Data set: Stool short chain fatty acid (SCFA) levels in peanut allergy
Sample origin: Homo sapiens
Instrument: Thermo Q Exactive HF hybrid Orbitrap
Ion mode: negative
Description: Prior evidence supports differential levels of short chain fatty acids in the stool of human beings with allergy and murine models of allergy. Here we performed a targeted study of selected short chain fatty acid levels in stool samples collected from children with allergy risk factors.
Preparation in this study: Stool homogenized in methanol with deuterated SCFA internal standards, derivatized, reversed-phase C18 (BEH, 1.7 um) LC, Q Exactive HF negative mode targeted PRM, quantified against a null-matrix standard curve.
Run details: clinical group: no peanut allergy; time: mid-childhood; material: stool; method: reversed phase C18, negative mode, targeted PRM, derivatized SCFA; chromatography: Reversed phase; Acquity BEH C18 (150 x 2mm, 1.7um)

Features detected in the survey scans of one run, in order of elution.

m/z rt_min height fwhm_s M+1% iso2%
252.884 4.37 8.1e3 4 - -
194.926 4.37 6.3e3 1 - -
248.887 4.38 1.1e4 21 - -
387.875 4.38 1.0e4 19 - -
322.904 4.38 8.8e3 10 - -
164.046 4.38 7.7e3 12 - -
187.894 4.38 6.1e3 2 - -
255.951 4.38 6.3e3 5 - -
204.892 4.38 4.7e3 3 - -
250.965 4.39 7.2e3 4 - -
311.069 4.39 6.3e3 6 - -
160.841 4.39 6.2e3 2 - -
373.905 4.39 6.7e3 5 - -
195.053 4.39 5.3e3 5 - -
216.013 4.40 9.6e3 1 - -
421.843 4.40 8.0e3 10 - -
181.897 4.40 5.6e3 2 - -
172.982 4.40 5.2e3 2 - -
176.951 4.40 8.3e3 1 - -
184.024 4.40 6.7e3 1 - -
210.949 4.41 7.1e3 4 - -
246.936 4.41 6.9e3 4 - -
226.918 4.42 2.4e4 97 - -
156.915 4.42 1.2e4 32 - -
288.936 4.42 7.7e3 5 - -
177.940 4.42 7.7e3 8 - -
423.849 4.42 6.5e3 2 - -
259.909 4.42 5.2e3 3 - -
372.903 4.42 1.1e4 5 - -
182.896 4.42 1.0e4 18 - -
187.014 4.42 7.4e3 10 - -
303.937 4.42 7.2e3 4 - -
213.873 4.42 6.5e3 3 - -
286.970 4.42 6.2e3 2 - -
295.905 4.42 5.7e3 6 - -
162.838 4.42 5.0e3 2 - -
187.934 4.42 5.0e3 4 - -
385.868 4.42 4.8e3 2 - -
196.946 4.42 1.7e4 16 - -
207.984 4.42 1.1e4 7 - -
171.831 4.42 9.6e3 15 - -
248.909 4.42 7.7e3 56 - -
335.835 4.42 6.9e3 6 - -
285.171 4.43 1.0e4 3 - -
222.147 4.43 6.6e3 5 - -
294.985 4.43 5.6e3 4 - -
415.866 4.43 5.2e3 3 - -
287.912 4.44 9.6e3 8 - -
157.871 4.44 8.7e3 3 - -
272.081 4.44 6.5e3 6 - -
154.995 4.45 2.0e4 84 - -
235.863 4.45 1.8e4 2 - -
171.027 4.45 1.1e4 36 - -
496.231 4.45 9.7e3 8 - -
369.922 4.45 8.4e3 4 - -
414.789 4.45 7.1e3 5 - -
320.886 4.45 7.0e3 17 - -
267.046 4.45 6.7e3 1 - -
240.062 4.45 5.2e3 2 - -
243.926 4.45 5.9e3 9 - -
204.892 4.45 5.5e3 2 - -
218.970 4.45 5.1e3 2 - -
176.951 4.45 8.6e3 31 - -
191.931 4.45 8.3e3 6 - -
231.871 4.45 7.1e3 13 - -
347.942 4.45 6.0e3 5 - -
235.990 4.46 1.9e4 6 - -
353.857 4.46 1.3e4 8 - -
226.900 4.46 9.5e3 10 - -
161.925 4.46 7.4e3 3 - -
489.871 4.46 5.9e3 4 - -
181.016 4.46 5.8e3 4 - -
272.921 4.46 6.4e3 2 - -
163.039 4.46 5.9e3 2 - -
244.948 4.46 5.4e3 2 - -
250.964 4.47 7.8e3 3 - -
216.928 4.47 7.2e3 10 - -
187.894 4.47 6.4e3 4 - -
209.069 4.47 5.2e3 2 - -
359.862 4.47 7.2e3 9 - -
255.918 4.47 6.8e3 6 - -
159.964 4.47 6.8e3 4 - -
186.933 4.47 5.0e3 5 - -
211.830 4.47 5.0e3 2 - -
235.861 4.48 1.9e4 4 - -
174.001 4.48 6.3e3 3 - -
402.855 4.48 6.2e3 8 - -
289.885 4.48 6.0e3 4 - -
259.013 4.48 5.7e3 3 - -
222.899 4.48 5.3e3 2 - -
222.915 4.48 1.3e4 51 - -
222.983 4.48 7.0e3 2 - -
213.873 4.48 5.9e3 5 - -
171.831 4.49 1.1e4 5 - -
359.136 4.49 1.0e4 3 - -
369.844 4.49 7.1e3 4 - -
213.918 4.49 6.8e3 1 - -
240.870 4.49 6.7e3 6 - -
288.936 4.49 6.1e3 3 - -
159.859 4.49 5.6e3 2 - -
167.836 4.49 2.6e4 45 - -
239.896 4.49 7.9e3 18 - -
175.968 4.49 7.6e3 7 - -
191.930 4.49 6.5e3 4 - -
207.984 4.49 1.0e4 4 - -
299.841 4.49 7.3e3 5 - -
292.987 4.49 6.7e3 6 - -
244.900 4.49 5.5e3 4 - -
169.050 4.49 5.5e3 3 - -
209.929 4.50 7.3e3 2 - -
294.985 4.50 5.4e3 3 - -
283.954 4.50 8.6e3 26 - -
269.926 4.50 5.8e3 5 - -
391.888 4.50 5.5e3 6 - -
157.871 4.51 9.1e3 7 - -
194.932 4.51 6.3e3 2 - -
333.929 4.51 6.1e3 10 - -
215.926 4.51 5.5e3 6 - -
255.951 4.51 6.4e3 2 - -
223.918 4.51 5.4e3 3 - -
340.859 4.51 5.4e3 2 - -
236.877 4.51 5.3e3 3 - -
174.926 4.51 4.7e3 2 - -
222.029 4.51 4.7e3 1 - -
191.931 4.52 7.3e3 3 - -
353.857 4.52 1.3e4 3 - -
202.918 4.52 7.6e3 42 - -
185.006 4.52 7.6e3 9 - -
171.019 4.53 1.3e4 11 - -
180.930 4.53 7.8e3 20 - -
387.834 4.53 7.4e3 2 - -
426.807 4.53 7.0e3 4 - -
236.759 4.53 5.2e3 3 - -
213.918 4.53 4.8e3 2 - -
228.902 4.53 1.0e4 16 - -
176.922 4.53 6.4e3 6 - -
385.868 4.53 5.1e3 2 - -
222.147 4.53 4.3e3 1 - -
235.990 4.53 1.8e4 4 - -
154.897 4.53 8.2e3 4 - -
289.024 4.53 8.1e3 3 - -
159.964 4.53 6.6e3 12 - -
299.841 4.53 5.8e3 4 - -
184.024 4.53 5.2e3 2 - -
181.015 4.53 5.2e3 1 - -
174.001 4.54 6.4e3 5 - -
295.905 4.54 6.4e3 4 - -
354.858 4.54 5.5e3 2 - -
278.921 4.54 5.4e3 2 - -
222.899 4.54 4.3e3 2 - -
358.810 4.54 1.1e4 10 - -
210.949 4.54 6.9e3 42 - -
186.113 4.54 5.8e3 2 - -
255.882 4.55 8.5e3 25 - -
184.896 4.55 7.9e3 13 - -
369.922 4.55 7.6e3 13 - -
464.878 4.55 7.3e3 7 - -
320.891 4.55 7.0e3 7 - -
303.937 4.55 6.8e3 5 - -
247.885 4.55 6.3e3 3 - -
294.985 4.55 6.2e3 16 - -
258.038 4.55 5.5e3 2 - -
236.944 4.55 5.1e3 2 - -
186.892 4.55 5.1e3 2 - -
222.983 4.55 5.1e3 6 - -
415.867 4.55 5.0e3 4 - -
203.889 4.55 4.8e3 3 - -
239.128 4.55 6.0e3 16 - -
237.888 4.56 5.5e3 2 - -
344.822 4.56 7.5e3 18 - -
242.887 4.56 6.5e3 2 - -
181.917 4.56 6.3e3 2 - -
353.857 4.57 1.0e4 3 - -
223.918 4.57 5.9e3 5 - -
194.988 4.57 5.2e3 2 - -
170.870 4.57 4.7e3 6 - -
207.984 4.57 9.4e3 3 - -
406.257 4.57 8.6e3 3 - -
241.913 4.57 6.5e3 15 - -
299.827 4.57 6.0e3 5 - -
347.942 4.57 5.3e3 2 - -
157.086 4.57 5.2e3 2 - -
372.903 4.58 1.0e4 8 - -
382.838 4.58 7.0e3 9 - -
245.853 4.58 6.6e3 9 - -
176.883 4.58 4.6e3 2 - -
227.912 4.58 6.2e3 4 - -
224.913 4.58 5.4e3 7 - -
157.871 4.58 7.8e3 4 - -
414.789 4.58 5.0e3 5 - -
162.981 4.58 4.9e3 5 - -
184.024 4.60 7.4e3 14 - -
369.844 4.60 5.8e3 5 - -
293.061 4.60 1.7e4 4 - -
163.039 4.60 5.7e3 4 - -
355.855 4.60 5.2e3 2 - -
224.999 4.60 2.1e4 43 - -
235.861 4.60 1.8e4 3 - -
157.871 4.60 1.1e4 1 - -
174.914 4.60 7.5e3 44 - -
